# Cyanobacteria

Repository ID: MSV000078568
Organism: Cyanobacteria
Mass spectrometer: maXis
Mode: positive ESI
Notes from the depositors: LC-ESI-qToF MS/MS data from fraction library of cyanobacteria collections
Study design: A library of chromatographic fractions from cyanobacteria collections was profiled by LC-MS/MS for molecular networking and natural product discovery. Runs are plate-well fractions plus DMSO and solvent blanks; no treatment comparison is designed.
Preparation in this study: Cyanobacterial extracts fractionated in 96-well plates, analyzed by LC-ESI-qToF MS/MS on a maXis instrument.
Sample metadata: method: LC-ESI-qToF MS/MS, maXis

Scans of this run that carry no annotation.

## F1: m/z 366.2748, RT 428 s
| m/z | rel. int. |
|---|---|
| 123.111 | 69 |
| 149.130 | 93 |
| 234.144 | 63 |
| 270.309 | 72 |
| 284.117 | 65 |
| 301.145 | 72 |
| 347.266 | 201 |
| 351.221 | 84 |
| 352.237 | 65 |
| 364.243 | 999 |

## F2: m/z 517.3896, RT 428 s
| m/z | rel. int. |
|---|---|
| 95.052 | 662 |
| 136.984 | 724 |
| 175.073 | 612 |
| 194.148 | 574 |
| 236.181 | 624 |
| 331.272 | 736 |
| 464.920 | 587 |
| 471.341 | 649 |
| 515.255 | 999 |
| 515.358 | 961 |

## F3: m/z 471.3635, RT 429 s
| m/z | rel. int. |
|---|---|
| 173.092 | 693 |
| 191.104 | 925 |
| 313.212 | 524 |
| 393.274 | 391 |
| 411.287 | 581 |
| 453.300 | 999 |
| 454.302 | 347 |
| 454.337 | 353 |
| 469.296 | 453 |
| 469.328 | 373 |

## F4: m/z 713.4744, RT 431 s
| m/z | rel. int. |
|---|---|
| 259.126 | 296 |
| 267.177 | 306 |
| 367.272 | 374 |
| 375.246 | 529 |
| 583.292 | 762 |
| 600.362 | 999 |
| 601.365 | 374 |
| 710.891 | 388 |
| 711.178 | 820 |
| 711.436 | 432 |

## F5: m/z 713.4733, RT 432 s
| m/z | rel. int. |
|---|---|
| 226.953 | 293 |
| 313.206 | 233 |
| 366.259 | 349 |
| 375.243 | 226 |
| 471.308 | 244 |
| 503.308 | 265 |
| 583.287 | 508 |
| 600.362 | 999 |
| 601.361 | 226 |
| 711.425 | 222 |

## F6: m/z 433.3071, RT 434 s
| m/z | rel. int. |
|---|---|
| 173.098 | 568 |
| 226.952 | 483 |
| 366.259 | 509 |
| 367.299 | 999 |
| 369.316 | 901 |
| 397.301 | 542 |
| 413.306 | 777 |
| 415.311 | 437 |
| 431.314 | 855 |
| 431.353 | 490 |

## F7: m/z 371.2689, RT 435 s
| m/z | rel. int. |
|---|---|
| 112.989 | 274 |
| 119.084 | 294 |
| 159.076 | 281 |
| 169.100 | 274 |
| 176.139 | 274 |
| 312.249 | 300 |
| 330.653 | 287 |
| 353.245 | 999 |
| 367.264 | 326 |
| 369.234 | 516 |

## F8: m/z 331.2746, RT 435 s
| m/z | rel. int. |
|---|---|
| 101.995 | 591 |
| 105.066 | 741 |
| 107.087 | 408 |
| 121.100 | 999 |
| 151.147 | 399 |
| 159.113 | 708 |
| 201.162 | 458 |
| 202.921 | 450 |
| 217.186 | 657 |
| 239.177 | 450 |

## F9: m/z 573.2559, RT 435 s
| m/z | rel. int. |
|---|---|
| 157.096 | 428 |
| 229.117 | 428 |
| 231.132 | 999 |
| 240.885 | 378 |
| 320.162 | 386 |
| 325.093 | 554 |
| 376.043 | 403 |
| 399.713 | 428 |
| 545.259 | 403 |
| 570.324 | 504 |

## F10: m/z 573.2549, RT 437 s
| m/z | rel. int. |
|---|---|
| 141.988 | 791 |
| 226.949 | 921 |
| 333.875 | 688 |
| 342.111 | 714 |
| 386.200 | 649 |
| 440.772 | 662 |
| 498.918 | 727 |
| 534.276 | 753 |
| 570.348 | 921 |
| 571.325 | 999 |

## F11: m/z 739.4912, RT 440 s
| m/z | rel. int. |
|---|---|
| 234.106 | 136 |
| 288.152 | 117 |
| 365.218 | 128 |
| 380.274 | 177 |
| 437.287 | 114 |
| 612.357 | 230 |
| 626.379 | 999 |
| 627.380 | 327 |
| 628.374 | 124 |
| 671.323 | 152 |

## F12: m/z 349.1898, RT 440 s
| m/z | rel. int. |
|---|---|
| 93.073 | 478 |
| 111.080 | 418 |
| 162.100 | 393 |
| 197.125 | 410 |
| 199.105 | 376 |
| 213.128 | 384 |
| 226.180 | 427 |
| 332.214 | 367 |
| 333.284 | 367 |
| 347.250 | 999 |

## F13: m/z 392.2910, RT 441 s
| m/z | rel. int. |
|---|---|
| 156.098 | 357 |
| 157.098 | 347 |
| 262.175 | 688 |
| 271.197 | 331 |
| 281.209 | 316 |
| 301.249 | 337 |
| 366.301 | 688 |
| 377.314 | 413 |
| 389.260 | 515 |
| 390.263 | 999 |

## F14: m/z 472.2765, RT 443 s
| m/z | rel. int. |
|---|---|
| 147.110 | 504 |
| 189.123 | 480 |
| 436.278 | 511 |
| 453.298 | 671 |
| 454.301 | 557 |
| 457.318 | 824 |
| 469.300 | 862 |
| 469.318 | 999 |
| 470.294 | 946 |
| 470.333 | 984 |

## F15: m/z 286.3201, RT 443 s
| m/z | rel. int. |
|---|---|
| 91.053 | 230 |
| 106.084 | 476 |
| 150.054 | 261 |
| 201.086 | 366 |
| 227.130 | 235 |
| 232.109 | 241 |
| 234.169 | 314 |
| 236.138 | 293 |
| 249.118 | 267 |
| 284.330 | 999 |

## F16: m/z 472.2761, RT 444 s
| m/z | rel. int. |
|---|---|
| 175.142 | 672 |
| 189.159 | 611 |
| 191.176 | 525 |
| 313.230 | 620 |
| 393.318 | 491 |
| 439.312 | 508 |
| 453.304 | 534 |
| 469.291 | 603 |
| 469.328 | 999 |
| 470.327 | 835 |

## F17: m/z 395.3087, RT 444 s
| m/z | rel. int. |
|---|---|
| 157.102 | 190 |
| 187.112 | 190 |
| 211.146 | 206 |
| 239.174 | 203 |
| 267.172 | 319 |
| 277.149 | 195 |
| 349.248 | 630 |
| 356.093 | 190 |
| 377.283 | 999 |
| 393.296 | 303 |

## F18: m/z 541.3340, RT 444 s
| m/z | rel. int. |
|---|---|
| 171.111 | 651 |
| 201.127 | 680 |
| 339.221 | 883 |
| 364.249 | 825 |
| 391.191 | 709 |
| 474.251 | 810 |
| 490.775 | 651 |
| 494.298 | 724 |
| 498.233 | 724 |
| 499.331 | 999 |

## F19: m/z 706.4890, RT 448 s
| m/z | rel. int. |
|---|---|
| 237.189 | 85 |
| 264.264 | 81 |
| 301.026 | 90 |
| 349.181 | 110 |
| 380.275 | 999 |
| 381.279 | 375 |
| 382.277 | 111 |
| 468.343 | 77 |
| 602.882 | 92 |
| 703.474 | 89 |

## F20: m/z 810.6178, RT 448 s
| m/z | rel. int. |
|---|---|
| 368.278 | 95 |
| 378.258 | 151 |
| 380.274 | 999 |
| 381.274 | 652 |
| 450.303 | 95 |
| 451.316 | 584 |
| 452.318 | 410 |
| 453.293 | 254 |
| 454.297 | 203 |
| 455.312 | 92 |

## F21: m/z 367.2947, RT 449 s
| m/z | rel. int. |
|---|---|
| 116.070 | 182 |
| 134.079 | 999 |
| 146.079 | 204 |
| 195.110 | 182 |
| 275.281 | 169 |
| 286.316 | 282 |
| 310.269 | 584 |
| 320.683 | 156 |
| 329.681 | 201 |
| 358.359 | 152 |

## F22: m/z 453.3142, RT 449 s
| m/z | rel. int. |
|---|---|
| 123.079 | 140 |
| 183.096 | 143 |
| 208.054 | 140 |
| 378.262 | 162 |
| 381.283 | 191 |
| 421.343 | 140 |
| 422.799 | 135 |
| 434.262 | 143 |
| 450.306 | 165 |
| 451.317 | 999 |

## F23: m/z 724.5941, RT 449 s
| m/z | rel. int. |
|---|---|
| 330.907 | 40 |
| 366.261 | 132 |
| 367.281 | 999 |
| 368.284 | 380 |
| 379.268 | 65 |
| 380.276 | 303 |
| 381.281 | 128 |
| 393.277 | 42 |
| 721.381 | 54 |
| 722.433 | 46 |

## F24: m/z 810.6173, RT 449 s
| m/z | rel. int. |
|---|---|
| 226.948 | 157 |
| 378.261 | 263 |
| 380.276 | 999 |
| 381.279 | 119 |
| 439.334 | 100 |
| 451.314 | 588 |
| 452.316 | 130 |
| 453.295 | 94 |
| 453.331 | 100 |
| 454.268 | 129 |

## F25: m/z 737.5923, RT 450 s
| m/z | rel. int. |
|---|---|
| 378.260 | 204 |
| 379.263 | 53 |
| 380.277 | 999 |
| 381.280 | 314 |
| 382.279 | 64 |

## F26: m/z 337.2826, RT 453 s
| m/z | rel. int. |
|---|---|
| 160.142 | 523 |
| 238.216 | 587 |
| 276.149 | 381 |
| 285.141 | 444 |
| 301.209 | 404 |
| 317.184 | 420 |
| 319.255 | 722 |
| 335.219 | 404 |
| 335.254 | 999 |
| 335.343 | 555 |

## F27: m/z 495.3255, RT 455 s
| m/z | rel. int. |
|---|---|
| 260.104 | 333 |
| 298.115 | 369 |
| 393.201 | 186 |
| 437.780 | 189 |
| 453.295 | 273 |
| 455.301 | 237 |
| 477.293 | 714 |
| 478.299 | 198 |
| 479.309 | 999 |
| 480.316 | 246 |

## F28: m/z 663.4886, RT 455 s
| m/z | rel. int. |
|---|---|
| 111.046 | 999 |
| 132.080 | 981 |
| 226.941 | 771 |
| 319.208 | 824 |
| 349.172 | 824 |
| 381.284 | 841 |
| 382.278 | 771 |
| 417.275 | 894 |
| 436.341 | 806 |
| 551.302 | 789 |

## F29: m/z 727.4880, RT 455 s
| m/z | rel. int. |
|---|---|
| 179.131 | 170 |
| 367.281 | 327 |
| 368.283 | 210 |
| 369.282 | 227 |
| 380.275 | 231 |
| 526.707 | 184 |
| 614.375 | 999 |
| 615.384 | 317 |
| 627.414 | 177 |
| 663.465 | 210 |

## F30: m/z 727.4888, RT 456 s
| m/z | rel. int. |
|---|---|
| 294.934 | 111 |
| 367.281 | 172 |
| 376.319 | 150 |
| 380.268 | 175 |
| 392.278 | 119 |
| 517.317 | 157 |
| 518.318 | 99 |
| 614.375 | 999 |
| 615.375 | 423 |
| 616.381 | 172 |

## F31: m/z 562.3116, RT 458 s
| m/z | rel. int. |
|---|---|
| 97.102 | 566 |
| 356.218 | 683 |
| 369.228 | 691 |
| 384.214 | 891 |
| 405.221 | 649 |
| 484.255 | 558 |
| 504.265 | 999 |
| 559.399 | 558 |
| 560.330 | 633 |
| 560.363 | 558 |

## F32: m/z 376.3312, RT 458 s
| m/z | rel. int. |
|---|---|
| 121.103 | 762 |
| 159.128 | 983 |
| 227.148 | 825 |
| 239.164 | 682 |
| 271.197 | 714 |
| 272.158 | 698 |
| 286.781 | 698 |
| 311.252 | 999 |
| 329.236 | 714 |
| 373.219 | 666 |

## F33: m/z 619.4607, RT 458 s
| m/z | rel. int. |
|---|---|
| 143.084 | 365 |
| 224.104 | 299 |
| 227.148 | 306 |
| 263.124 | 467 |
| 327.234 | 306 |
| 335.251 | 999 |
| 483.278 | 314 |
| 517.312 | 321 |
| 557.242 | 321 |
| 567.354 | 321 |

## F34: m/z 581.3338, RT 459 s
| m/z | rel. int. |
|---|---|
| 421.235 | 779 |
| 465.223 | 237 |
| 477.254 | 251 |
| 480.236 | 234 |
| 493.260 | 295 |
| 494.267 | 596 |
| 495.260 | 359 |
| 553.277 | 999 |
| 554.282 | 271 |
| 578.252 | 237 |

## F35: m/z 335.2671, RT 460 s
| m/z | rel. int. |
|---|---|
| 52.979 | 490 |
| 140.111 | 413 |
| 156.132 | 413 |
| 161.128 | 432 |
| 177.165 | 490 |
| 184.166 | 480 |
| 240.236 | 480 |
| 250.795 | 461 |
| 311.166 | 480 |
| 319.285 | 999 |

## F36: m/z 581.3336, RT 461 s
| m/z | rel. int. |
|---|---|
| 226.952 | 304 |
| 421.235 | 999 |
| 422.242 | 542 |
| 435.264 | 345 |
| 493.256 | 495 |
| 494.266 | 985 |
| 508.301 | 294 |
| 513.300 | 271 |
| 553.279 | 673 |
| 579.377 | 374 |

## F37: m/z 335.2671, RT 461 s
| m/z | rel. int. |
|---|---|
| 93.073 | 905 |
| 131.085 | 773 |
| 133.101 | 924 |
| 137.103 | 905 |
| 146.894 | 829 |
| 237.219 | 829 |
| 277.133 | 867 |
| 310.121 | 999 |
| 312.182 | 867 |
| 333.238 | 829 |

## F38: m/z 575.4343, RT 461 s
| m/z | rel. int. |
|---|---|
| 141.124 | 676 |
| 211.250 | 722 |
| 222.077 | 938 |
| 345.111 | 692 |
| 359.184 | 738 |
| 378.273 | 645 |
| 380.273 | 861 |
| 420.249 | 645 |
| 438.310 | 999 |
| 548.275 | 661 |

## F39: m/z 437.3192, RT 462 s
| m/z | rel. int. |
|---|---|
| 151.151 | 355 |
| 157.097 | 547 |
| 253.103 | 659 |
| 293.192 | 363 |
| 330.885 | 377 |
| 361.285 | 999 |
| 385.195 | 370 |
| 409.896 | 392 |
| 421.311 | 725 |
| 434.291 | 459 |

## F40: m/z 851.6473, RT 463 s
| m/z | rel. int. |
|---|---|
| 248.726 | 58 |
| 285.189 | 62 |
| 378.273 | 89 |
| 387.272 | 56 |
| 437.301 | 999 |
| 438.305 | 277 |
| 439.308 | 145 |
| 455.304 | 67 |
| 497.159 | 56 |
| 497.327 | 72 |

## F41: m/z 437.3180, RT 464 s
| m/z | rel. int. |
|---|---|
| 134.106 | 644 |
| 137.128 | 749 |
| 209.128 | 618 |
| 229.156 | 657 |
| 249.162 | 710 |
| 250.168 | 933 |
| 251.192 | 618 |
| 361.283 | 920 |
| 379.377 | 710 |
| 435.284 | 999 |

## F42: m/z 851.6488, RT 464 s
| m/z | rel. int. |
|---|---|
| 183.119 | 55 |
| 201.087 | 50 |
| 422.744 | 55 |
| 435.900 | 54 |
| 437.299 | 999 |
| 437.518 | 52 |
| 438.300 | 347 |
| 439.308 | 115 |
| 494.278 | 51 |
| 847.428 | 59 |

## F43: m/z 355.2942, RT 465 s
| m/z | rel. int. |
|---|---|
| 134.079 | 999 |
| 212.077 | 189 |
| 260.048 | 197 |
| 263.236 | 267 |
| 276.228 | 181 |
| 298.269 | 432 |
| 327.882 | 206 |
| 331.303 | 296 |
| 337.298 | 226 |
| 353.264 | 506 |

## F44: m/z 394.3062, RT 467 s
| m/z | rel. int. |
|---|---|
| 111.114 | 580 |
| 243.213 | 419 |
| 250.174 | 356 |
| 267.171 | 502 |
| 269.188 | 546 |
| 361.284 | 848 |
| 369.311 | 370 |
| 379.293 | 999 |
| 392.275 | 731 |
| 392.311 | 380 |

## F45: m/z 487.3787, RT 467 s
| m/z | rel. int. |
|---|---|
| 163.110 | 961 |
| 209.008 | 829 |
| 220.931 | 999 |
| 223.099 | 754 |
| 244.883 | 773 |
| 261.167 | 848 |
| 293.163 | 829 |
| 389.257 | 735 |
| 401.259 | 961 |
| 427.321 | 792 |

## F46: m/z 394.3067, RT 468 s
| m/z | rel. int. |
|---|---|
| 221.173 | 230 |
| 222.178 | 200 |
| 249.204 | 213 |
| 269.216 | 185 |
| 287.202 | 185 |
| 291.214 | 187 |
| 374.299 | 286 |
| 375.305 | 276 |
| 379.296 | 566 |
| 392.310 | 999 |

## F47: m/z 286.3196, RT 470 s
| m/z | rel. int. |
|---|---|
| 131.083 | 485 |
| 201.156 | 673 |
| 209.143 | 652 |
| 225.173 | 384 |
| 251.185 | 564 |
| 254.151 | 456 |
| 268.294 | 492 |
| 269.188 | 572 |
| 270.190 | 615 |
| 284.330 | 999 |

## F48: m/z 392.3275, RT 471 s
| m/z | rel. int. |
|---|---|
| 220.167 | 368 |
| 221.174 | 999 |
| 222.178 | 270 |
| 236.161 | 393 |
| 250.175 | 774 |
| 262.176 | 434 |
| 263.179 | 192 |
| 325.270 | 246 |
| 374.301 | 615 |
| 375.305 | 507 |

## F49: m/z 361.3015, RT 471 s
| m/z | rel. int. |
|---|---|
| 157.103 | 637 |
| 193.097 | 431 |
| 195.118 | 672 |
| 197.134 | 568 |
| 219.124 | 465 |
| 226.943 | 577 |
| 249.161 | 913 |
| 250.166 | 999 |
| 277.096 | 439 |
| 281.217 | 439 |

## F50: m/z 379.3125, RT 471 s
| m/z | rel. int. |
|---|---|
| 175.111 | 68 |
| 183.115 | 116 |
| 195.124 | 64 |
| 209.127 | 81 |
| 235.143 | 74 |
| 249.163 | 166 |
| 250.169 | 151 |
| 251.174 | 118 |
| 361.288 | 999 |
| 362.291 | 327 |

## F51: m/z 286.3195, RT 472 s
| m/z | rel. int. |
|---|---|
| 157.041 | 431 |
| 207.116 | 788 |
| 227.142 | 440 |
| 251.180 | 816 |
| 259.205 | 614 |
| 260.211 | 678 |
| 266.138 | 458 |
| 269.188 | 999 |
| 270.191 | 623 |
| 284.288 | 742 |

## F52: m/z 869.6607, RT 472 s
| m/z | rel. int. |
|---|---|
| 392.307 | 111 |
| 394.292 | 141 |
| 396.288 | 99 |
| 427.311 | 102 |
| 437.304 | 999 |
| 438.305 | 275 |
| 439.302 | 122 |
| 453.296 | 102 |
| 455.310 | 156 |
| 456.310 | 106 |

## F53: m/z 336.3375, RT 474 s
| m/z | rel. int. |
|---|---|
| 125.098 | 467 |
| 142.123 | 503 |
| 172.118 | 394 |
| 257.155 | 343 |
| 277.252 | 387 |
| 317.192 | 423 |
| 319.303 | 999 |
| 319.714 | 416 |
| 334.258 | 372 |
| 334.774 | 350 |

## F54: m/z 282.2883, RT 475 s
| m/z | rel. int. |
|---|---|
| 142.116 | 655 |
| 149.025 | 786 |
| 159.115 | 836 |
| 177.080 | 836 |
| 198.138 | 671 |
| 209.108 | 836 |
| 214.120 | 704 |
| 232.145 | 688 |
| 279.154 | 999 |
| 280.192 | 688 |

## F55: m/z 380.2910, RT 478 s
| m/z | rel. int. |
|---|---|
| 113.098 | 249 |
| 211.029 | 249 |
| 229.113 | 298 |
| 249.168 | 283 |
| 304.256 | 328 |
| 361.284 | 999 |
| 362.290 | 477 |
| 363.302 | 269 |
| 364.306 | 492 |
| 378.266 | 283 |

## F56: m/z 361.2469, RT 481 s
| m/z | rel. int. |
|---|---|
| 158.101 | 415 |
| 226.952 | 999 |
| 305.090 | 422 |
| 317.240 | 731 |
| 339.209 | 373 |
| 342.137 | 394 |
| 358.264 | 450 |
| 359.249 | 689 |
| 359.304 | 436 |
| 359.350 | 429 |

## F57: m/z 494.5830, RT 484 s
| m/z | rel. int. |
|---|---|
| 226.135 | 452 |
| 288.920 | 471 |
| 375.298 | 396 |
| 395.300 | 396 |
| 402.311 | 434 |
| 434.281 | 462 |
| 453.299 | 999 |
| 455.309 | 415 |
| 480.309 | 716 |
| 481.329 | 745 |

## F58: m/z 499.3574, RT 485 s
| m/z | rel. int. |
|---|---|
| 163.072 | 557 |
| 341.243 | 272 |
| 342.249 | 208 |
| 455.310 | 115 |
| 481.328 | 999 |
| 482.330 | 599 |
| 483.327 | 161 |
| 495.571 | 133 |
| 496.567 | 154 |
| 497.319 | 349 |

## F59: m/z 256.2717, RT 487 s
| m/z | rel. int. |
|---|---|
| 102.085 | 999 |
| 115.970 | 782 |
| 120.080 | 840 |
| 158.156 | 608 |
| 188.013 | 724 |
| 192.116 | 854 |
| 195.032 | 652 |
| 230.251 | 608 |
| 234.151 | 680 |
| 245.160 | 796 |

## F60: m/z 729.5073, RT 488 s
| m/z | rel. int. |
|---|---|
| 301.230 | 191 |
| 353.267 | 191 |
| 360.194 | 209 |
| 369.296 | 999 |
| 370.299 | 411 |
| 381.294 | 191 |
| 385.265 | 339 |
| 386.270 | 191 |
| 431.268 | 411 |
| 617.397 | 227 |

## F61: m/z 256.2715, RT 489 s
| m/z | rel. int. |
|---|---|
| 130.119 | 711 |
| 147.027 | 830 |
| 152.119 | 677 |
| 153.058 | 864 |
| 207.219 | 999 |
| 214.076 | 745 |
| 215.211 | 880 |
| 220.221 | 694 |
| 233.902 | 694 |
| 251.145 | 694 |

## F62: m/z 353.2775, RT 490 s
| m/z | rel. int. |
|---|---|
| 109.100 | 828 |
| 119.081 | 579 |
| 165.121 | 556 |
| 210.182 | 579 |
| 263.231 | 999 |
| 301.143 | 749 |
| 305.192 | 772 |
| 323.210 | 590 |
| 331.297 | 749 |
| 351.245 | 579 |

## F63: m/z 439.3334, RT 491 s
| m/z | rel. int. |
|---|---|
| 105.073 | 398 |
| 203.141 | 391 |
| 248.261 | 378 |
| 321.255 | 439 |
| 325.269 | 486 |
| 337.273 | 506 |
| 339.279 | 398 |
| 369.297 | 500 |
| 381.317 | 452 |
| 437.296 | 999 |

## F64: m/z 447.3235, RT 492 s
| m/z | rel. int. |
|---|---|
| 101.888 | 999 |
| 137.056 | 636 |
| 369.291 | 662 |
| 385.264 | 662 |
| 393.295 | 753 |
| 394.322 | 714 |
| 427.334 | 818 |
| 433.277 | 636 |
| 438.354 | 649 |
| 444.346 | 804 |

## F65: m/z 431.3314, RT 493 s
| m/z | rel. int. |
|---|---|
| 125.098 | 355 |
| 143.081 | 445 |
| 189.091 | 463 |
| 197.094 | 506 |
| 226.946 | 848 |
| 358.237 | 355 |
| 393.301 | 445 |
| 401.784 | 361 |
| 413.299 | 999 |
| 429.336 | 409 |

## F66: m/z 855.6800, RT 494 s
| m/z | rel. int. |
|---|---|
| 181.100 | 103 |
| 288.922 | 94 |
| 437.223 | 90 |
| 437.293 | 113 |
| 439.316 | 999 |
| 440.319 | 312 |
| 441.322 | 115 |
| 451.314 | 92 |
| 465.337 | 90 |
| 796.475 | 94 |

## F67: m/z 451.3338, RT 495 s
| m/z | rel. int. |
|---|---|
| 155.079 | 436 |
| 211.148 | 582 |
| 260.167 | 466 |
| 298.197 | 456 |
| 313.166 | 446 |
| 339.285 | 630 |
| 376.312 | 999 |
| 394.325 | 562 |
| 448.308 | 630 |
| 449.318 | 679 |

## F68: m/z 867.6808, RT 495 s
| m/z | rel. int. |
|---|---|
| 185.137 | 119 |
| 239.133 | 112 |
| 437.298 | 112 |
| 439.315 | 999 |
| 440.320 | 304 |
| 441.324 | 152 |
| 451.316 | 959 |
| 452.317 | 355 |
| 453.285 | 185 |
| 454.295 | 161 |

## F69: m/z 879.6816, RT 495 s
| m/z | rel. int. |
|---|---|
| 439.308 | 94 |
| 448.300 | 58 |
| 448.333 | 86 |
| 449.299 | 71 |
| 451.316 | 999 |
| 452.316 | 330 |
| 453.302 | 173 |
| 465.298 | 99 |
| 492.346 | 66 |
| 877.564 | 77 |

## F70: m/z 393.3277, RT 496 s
| m/z | rel. int. |
|---|---|
| 195.118 | 84 |
| 235.148 | 108 |
| 249.160 | 159 |
| 250.169 | 114 |
| 251.176 | 264 |
| 267.175 | 100 |
| 325.271 | 133 |
| 375.304 | 999 |
| 376.307 | 404 |
| 391.292 | 72 |

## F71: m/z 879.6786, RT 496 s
| m/z | rel. int. |
|---|---|
| 363.042 | 98 |
| 417.202 | 112 |
| 439.312 | 268 |
| 440.327 | 92 |
| 451.316 | 999 |
| 452.322 | 123 |
| 465.301 | 118 |
| 465.321 | 180 |
| 469.288 | 123 |
| 845.516 | 125 |

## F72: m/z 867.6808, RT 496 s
| m/z | rel. int. |
|---|---|
| 364.157 | 81 |
| 439.313 | 383 |
| 440.314 | 200 |
| 441.328 | 75 |
| 451.316 | 999 |
| 452.320 | 442 |
| 453.282 | 80 |
| 453.319 | 139 |
| 454.297 | 84 |
| 469.328 | 77 |

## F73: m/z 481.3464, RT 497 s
| m/z | rel. int. |
|---|---|
| 159.081 | 65 |
| 170.100 | 69 |
| 193.124 | 67 |
| 245.104 | 89 |
| 439.202 | 74 |
| 439.315 | 999 |
| 440.318 | 392 |
| 441.324 | 167 |
| 457.316 | 87 |
| 479.311 | 121 |

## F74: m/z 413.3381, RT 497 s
| m/z | rel. int. |
|---|---|
| 205.136 | 283 |
| 295.190 | 552 |
| 313.204 | 289 |
| 331.213 | 451 |
| 363.307 | 303 |
| 376.316 | 289 |
| 393.310 | 589 |
| 398.328 | 296 |
| 399.328 | 310 |
| 411.321 | 999 |

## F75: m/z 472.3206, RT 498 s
| m/z | rel. int. |
|---|---|
| 301.151 | 190 |
| 375.244 | 177 |
| 400.270 | 170 |
| 406.330 | 186 |
| 412.283 | 999 |
| 413.284 | 556 |
| 437.307 | 170 |
| 451.205 | 218 |
| 469.296 | 312 |
| 470.295 | 228 |

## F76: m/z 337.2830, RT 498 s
| m/z | rel. int. |
|---|---|
| 111.116 | 825 |
| 166.039 | 952 |
| 198.895 | 936 |
| 209.189 | 809 |
| 217.145 | 555 |
| 236.133 | 555 |
| 239.238 | 999 |
| 294.252 | 555 |
| 317.249 | 603 |
| 335.251 | 444 |

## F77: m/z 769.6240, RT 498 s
| m/z | rel. int. |
|---|---|
| 125.134 | 35 |
| 353.265 | 999 |
| 354.269 | 235 |
| 355.272 | 79 |
| 406.338 | 35 |
| 437.300 | 39 |
| 439.316 | 666 |
| 440.322 | 240 |
| 441.322 | 102 |
| 457.322 | 62 |

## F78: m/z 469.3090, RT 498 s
| m/z | rel. int. |
|---|---|
| 141.070 | 84 |
| 179.150 | 78 |
| 315.227 | 97 |
| 343.230 | 95 |
| 375.247 | 93 |
| 412.281 | 999 |
| 430.198 | 97 |
| 466.530 | 293 |
| 467.306 | 135 |
| 467.531 | 161 |

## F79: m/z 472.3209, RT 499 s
| m/z | rel. int. |
|---|---|
| 109.102 | 131 |
| 133.100 | 112 |
| 316.235 | 94 |
| 412.279 | 999 |
| 412.333 | 112 |
| 413.288 | 366 |
| 414.290 | 138 |
| 469.248 | 107 |
| 469.294 | 150 |
| 470.294 | 126 |

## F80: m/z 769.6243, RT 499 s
| m/z | rel. int. |
|---|---|
| 337.267 | 234 |
| 351.328 | 97 |
| 353.263 | 999 |
| 354.265 | 250 |
| 437.305 | 159 |
| 439.318 | 648 |
| 440.320 | 453 |
| 441.320 | 95 |
| 443.307 | 101 |
| 643.374 | 95 |

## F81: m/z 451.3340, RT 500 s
| m/z | rel. int. |
|---|---|
| 137.131 | 296 |
| 353.261 | 450 |
| 354.265 | 408 |
| 369.232 | 317 |
| 389.294 | 331 |
| 390.296 | 999 |
| 391.303 | 514 |
| 406.233 | 324 |
| 413.235 | 310 |
| 449.282 | 401 |

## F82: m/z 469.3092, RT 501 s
| m/z | rel. int. |
|---|---|
| 145.064 | 275 |
| 233.187 | 225 |
| 295.218 | 255 |
| 367.412 | 230 |
| 412.278 | 280 |
| 429.433 | 240 |
| 458.335 | 320 |
| 466.539 | 884 |
| 467.300 | 330 |
| 467.536 | 999 |

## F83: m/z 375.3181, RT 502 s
| m/z | rel. int. |
|---|---|
| 185.134 | 436 |
| 195.118 | 586 |
| 196.127 | 428 |
| 197.126 | 518 |
| 209.131 | 571 |
| 211.151 | 488 |
| 249.162 | 616 |
| 250.170 | 999 |
| 273.167 | 436 |
| 373.228 | 488 |

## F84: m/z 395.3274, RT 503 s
| m/z | rel. int. |
|---|---|
| 209.127 | 251 |
| 221.131 | 194 |
| 235.142 | 297 |
| 249.166 | 208 |
| 251.168 | 192 |
| 291.210 | 216 |
| 375.304 | 999 |
| 376.301 | 888 |
| 377.310 | 254 |
| 381.315 | 216 |

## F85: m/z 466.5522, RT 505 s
| m/z | rel. int. |
|---|---|
| 77.939 | 864 |
| 121.099 | 783 |
| 161.040 | 553 |
| 185.106 | 742 |
| 214.251 | 580 |
| 270.310 | 999 |
| 363.213 | 634 |
| 371.737 | 729 |
| 463.313 | 769 |
| 464.224 | 580 |

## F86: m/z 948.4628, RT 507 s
| m/z | rel. int. |
|---|---|
| 223.143 | 666 |
| 226.960 | 999 |
| 341.247 | 621 |
| 439.323 | 711 |
| 467.306 | 651 |
| 519.347 | 605 |
| 599.354 | 727 |
| 747.327 | 651 |
| 907.618 | 636 |
| 931.429 | 954 |

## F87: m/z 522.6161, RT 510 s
| m/z | rel. int. |
|---|---|
| 109.023 | 284 |
| 233.120 | 400 |
| 270.321 | 284 |
| 325.229 | 284 |
| 337.193 | 297 |
| 450.292 | 297 |
| 481.329 | 999 |
| 483.278 | 303 |
| 499.335 | 303 |
| 520.037 | 355 |

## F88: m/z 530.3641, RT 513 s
| m/z | rel. int. |
|---|---|
| 250.853 | 599 |
| 356.216 | 764 |
| 373.274 | 999 |
| 435.154 | 625 |
| 438.293 | 738 |
| 439.294 | 564 |
| 440.300 | 547 |
| 470.328 | 990 |
| 471.324 | 617 |
| 498.316 | 547 |

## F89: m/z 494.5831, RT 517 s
| m/z | rel. int. |
|---|---|
| 159.081 | 400 |
| 207.107 | 429 |
| 242.276 | 585 |
| 288.921 | 592 |
| 316.204 | 392 |
| 451.317 | 999 |
| 453.337 | 733 |
| 454.333 | 792 |
| 472.816 | 392 |
| 477.356 | 525 |

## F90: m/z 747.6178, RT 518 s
| m/z | rel. int. |
|---|---|
| 176.070 | 64 |
| 218.914 | 65 |
| 351.285 | 999 |
| 352.290 | 344 |
| 353.266 | 65 |
| 394.272 | 74 |
| 419.289 | 221 |
| 420.288 | 159 |
| 422.258 | 68 |
| 423.330 | 73 |

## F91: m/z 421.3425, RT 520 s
| m/z | rel. int. |
|---|---|
| 136.082 | 435 |
| 150.091 | 465 |
| 183.117 | 425 |
| 191.102 | 435 |
| 217.046 | 514 |
| 348.128 | 455 |
| 351.285 | 999 |
| 353.200 | 455 |
| 367.252 | 564 |
| 419.292 | 871 |

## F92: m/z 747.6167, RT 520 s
| m/z | rel. int. |
|---|---|
| 171.109 | 107 |
| 202.108 | 100 |
| 226.946 | 177 |
| 351.282 | 999 |
| 352.285 | 233 |
| 353.256 | 111 |
| 360.876 | 111 |
| 395.296 | 102 |
| 715.468 | 107 |
| 745.272 | 107 |

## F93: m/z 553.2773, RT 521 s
| m/z | rel. int. |
|---|---|
| 94.078 | 614 |
| 133.098 | 614 |
| 235.129 | 710 |
| 241.153 | 662 |
| 484.341 | 999 |
| 509.991 | 614 |
| 516.330 | 699 |
| 550.389 | 722 |
| 551.339 | 638 |
| 551.415 | 830 |

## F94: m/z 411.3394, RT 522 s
| m/z | rel. int. |
|---|---|
| 105.066 | 440 |
| 135.115 | 448 |
| 173.094 | 722 |
| 175.114 | 496 |
| 191.106 | 999 |
| 337.284 | 369 |
| 367.334 | 361 |
| 393.318 | 646 |
| 394.317 | 381 |
| 395.330 | 777 |

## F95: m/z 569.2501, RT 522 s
| m/z | rel. int. |
|---|---|
| 235.121 | 999 |
| 264.212 | 628 |
| 342.273 | 599 |
| 377.329 | 771 |
| 466.387 | 828 |
| 478.137 | 614 |
| 533.462 | 642 |
| 566.434 | 785 |
| 567.266 | 970 |
| 567.360 | 614 |

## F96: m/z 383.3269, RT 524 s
| m/z | rel. int. |
|---|---|
| 227.145 | 290 |
| 241.157 | 329 |
| 242.155 | 290 |
| 276.123 | 367 |
| 335.859 | 322 |
| 343.187 | 361 |
| 363.294 | 438 |
| 365.366 | 606 |
| 381.275 | 296 |
| 381.310 | 999 |

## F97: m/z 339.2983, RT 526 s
| m/z | rel. int. |
|---|---|
| 140.109 | 451 |
| 166.904 | 360 |
| 207.101 | 390 |
| 209.143 | 443 |
| 263.127 | 346 |
| 301.064 | 360 |
| 301.669 | 413 |
| 315.754 | 443 |
| 337.230 | 999 |
| 337.265 | 646 |

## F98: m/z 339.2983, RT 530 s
| m/z | rel. int. |
|---|---|
| 102.041 | 697 |
| 105.069 | 923 |
| 107.080 | 711 |
| 127.071 | 742 |
| 127.143 | 711 |
| 197.001 | 818 |
| 200.856 | 727 |
| 273.825 | 772 |
| 337.223 | 999 |
| 337.265 | 787 |

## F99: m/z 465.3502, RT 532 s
| m/z | rel. int. |
|---|---|
| 145.098 | 513 |
| 157.143 | 608 |
| 207.204 | 581 |
| 219.929 | 540 |
| 242.280 | 999 |
| 339.271 | 500 |
| 383.256 | 567 |
| 389.332 | 824 |
| 395.141 | 527 |
| 423.437 | 500 |

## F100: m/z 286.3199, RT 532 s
| m/z | rel. int. |
|---|---|
| 147.080 | 819 |
| 161.133 | 779 |
| 187.130 | 919 |
| 187.964 | 999 |
| 201.164 | 819 |
| 215.193 | 739 |
| 217.078 | 819 |
| 269.205 | 959 |
| 284.148 | 999 |
| 284.291 | 559 |

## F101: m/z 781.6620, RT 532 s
| m/z | rel. int. |
|---|---|
| 187.073 | 71 |
| 226.945 | 93 |
| 303.122 | 77 |
| 339.158 | 66 |
| 339.285 | 999 |
| 340.286 | 93 |
| 341.288 | 88 |
| 465.331 | 948 |
| 466.334 | 382 |
| 779.523 | 112 |

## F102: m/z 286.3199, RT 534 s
| m/z | rel. int. |
|---|---|
| 105.065 | 368 |
| 107.089 | 395 |
| 131.090 | 491 |
| 173.098 | 412 |
| 205.031 | 377 |
| 222.156 | 473 |
| 244.151 | 482 |
| 265.896 | 395 |
| 268.300 | 403 |
| 284.294 | 999 |

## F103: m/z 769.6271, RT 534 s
| m/z | rel. int. |
|---|---|
| 173.098 | 39 |
| 319.165 | 37 |
| 339.285 | 999 |
| 340.288 | 246 |
| 341.114 | 40 |
| 341.292 | 48 |
| 453.295 | 333 |
| 454.295 | 124 |
| 455.301 | 45 |
| 762.941 | 40 |

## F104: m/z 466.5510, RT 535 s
| m/z | rel. int. |
|---|---|
| 205.038 | 422 |
| 270.325 | 508 |
| 323.153 | 439 |
| 389.307 | 809 |
| 394.816 | 405 |
| 423.238 | 611 |
| 423.279 | 999 |
| 427.895 | 465 |
| 452.315 | 792 |
| 456.827 | 448 |

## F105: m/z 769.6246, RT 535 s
| m/z | rel. int. |
|---|---|
| 226.951 | 80 |
| 312.226 | 51 |
| 324.205 | 54 |
| 339.283 | 999 |
| 340.289 | 250 |
| 341.289 | 50 |
| 379.248 | 55 |
| 453.294 | 266 |
| 454.299 | 72 |
| 472.313 | 57 |

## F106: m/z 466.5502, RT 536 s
| m/z | rel. int. |
|---|---|
| 258.894 | 447 |
| 296.098 | 526 |
| 368.225 | 456 |
| 405.275 | 491 |
| 423.087 | 456 |
| 423.241 | 622 |
| 423.279 | 999 |
| 441.303 | 438 |
| 463.739 | 447 |
| 464.352 | 456 |

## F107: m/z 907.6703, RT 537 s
| m/z | rel. int. |
|---|---|
| 175.068 | 124 |
| 226.946 | 117 |
| 465.329 | 999 |
| 466.302 | 190 |
| 466.332 | 248 |
| 467.345 | 414 |
| 468.354 | 127 |
| 483.344 | 127 |
| 770.844 | 90 |
| 779.880 | 97 |

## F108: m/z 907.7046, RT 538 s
| m/z | rel. int. |
|---|---|
| 280.907 | 63 |
| 461.254 | 69 |
| 462.299 | 65 |
| 465.330 | 999 |
| 466.297 | 106 |
| 466.336 | 395 |
| 467.347 | 109 |
| 468.342 | 103 |
| 469.282 | 65 |
| 552.281 | 63 |

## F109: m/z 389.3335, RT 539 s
| m/z | rel. int. |
|---|---|
| 165.163 | 709 |
| 165.998 | 604 |
| 181.113 | 697 |
| 249.157 | 999 |
| 250.159 | 569 |
| 298.208 | 511 |
| 318.658 | 535 |
| 347.315 | 535 |
| 351.228 | 593 |
| 351.279 | 976 |

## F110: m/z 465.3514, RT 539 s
| m/z | rel. int. |
|---|---|
| 135.046 | 563 |
| 145.096 | 589 |
| 162.064 | 614 |
| 253.062 | 512 |
| 269.159 | 666 |
| 351.294 | 999 |
| 424.298 | 538 |
| 437.182 | 551 |
| 439.336 | 538 |
| 462.346 | 589 |

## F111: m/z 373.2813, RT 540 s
| m/z | rel. int. |
|---|---|
| 133.094 | 685 |
| 149.127 | 722 |
| 157.096 | 740 |
| 158.955 | 666 |
| 194.105 | 999 |
| 247.028 | 666 |
| 306.891 | 685 |
| 325.800 | 722 |
| 354.372 | 722 |

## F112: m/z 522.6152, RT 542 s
| m/z | rel. int. |
|---|---|
| 143.108 | 307 |
| 159.126 | 301 |
| 201.981 | 272 |
| 252.197 | 296 |
| 270.308 | 668 |
| 271.322 | 307 |
| 422.651 | 290 |
| 481.328 | 999 |
| 482.334 | 402 |
| 519.361 | 390 |

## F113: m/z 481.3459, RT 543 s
| m/z | rel. int. |
|---|---|
| 171.117 | 338 |
| 295.807 | 316 |
| 339.246 | 338 |
| 437.301 | 496 |
| 440.319 | 431 |
| 447.277 | 488 |
| 455.299 | 330 |
| 467.375 | 359 |
| 479.339 | 639 |
| 479.368 | 999 |

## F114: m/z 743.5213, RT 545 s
| m/z | rel. int. |
|---|---|
| 191.107 | 465 |
| 299.013 | 448 |
| 301.207 | 999 |
| 399.271 | 474 |
| 515.332 | 439 |
| 525.407 | 465 |
| 614.905 | 439 |
| 646.429 | 680 |
| 724.510 | 482 |
| 741.484 | 474 |

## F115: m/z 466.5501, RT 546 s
| m/z | rel. int. |
|---|---|
| 133.064 | 453 |
| 183.117 | 416 |
| 197.133 | 481 |
| 242.279 | 675 |
| 244.267 | 435 |
| 287.166 | 416 |
| 365.306 | 814 |
| 391.336 | 999 |
| 409.385 | 444 |
| 446.145 | 472 |

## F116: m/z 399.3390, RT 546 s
| m/z | rel. int. |
|---|---|
| 161.093 | 159 |
| 173.096 | 918 |
| 175.112 | 264 |
| 191.104 | 999 |
| 192.112 | 247 |
| 215.143 | 175 |
| 227.144 | 170 |
| 229.153 | 136 |
| 363.302 | 159 |
| 381.314 | 573 |

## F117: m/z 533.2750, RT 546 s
| m/z | rel. int. |
|---|---|
| 417.247 | 211 |
| 433.255 | 200 |
| 467.349 | 247 |
| 477.222 | 192 |
| 500.221 | 239 |
| 505.262 | 243 |
| 515.243 | 999 |
| 516.244 | 466 |
| 518.214 | 243 |
| 531.281 | 200 |

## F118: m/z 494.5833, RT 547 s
| m/z | rel. int. |
|---|---|
| 104.994 | 419 |
| 226.952 | 366 |
| 242.283 | 999 |
| 379.308 | 396 |
| 405.925 | 412 |
| 409.343 | 389 |
| 453.300 | 511 |
| 477.359 | 374 |
| 491.361 | 496 |
| 492.548 | 427 |
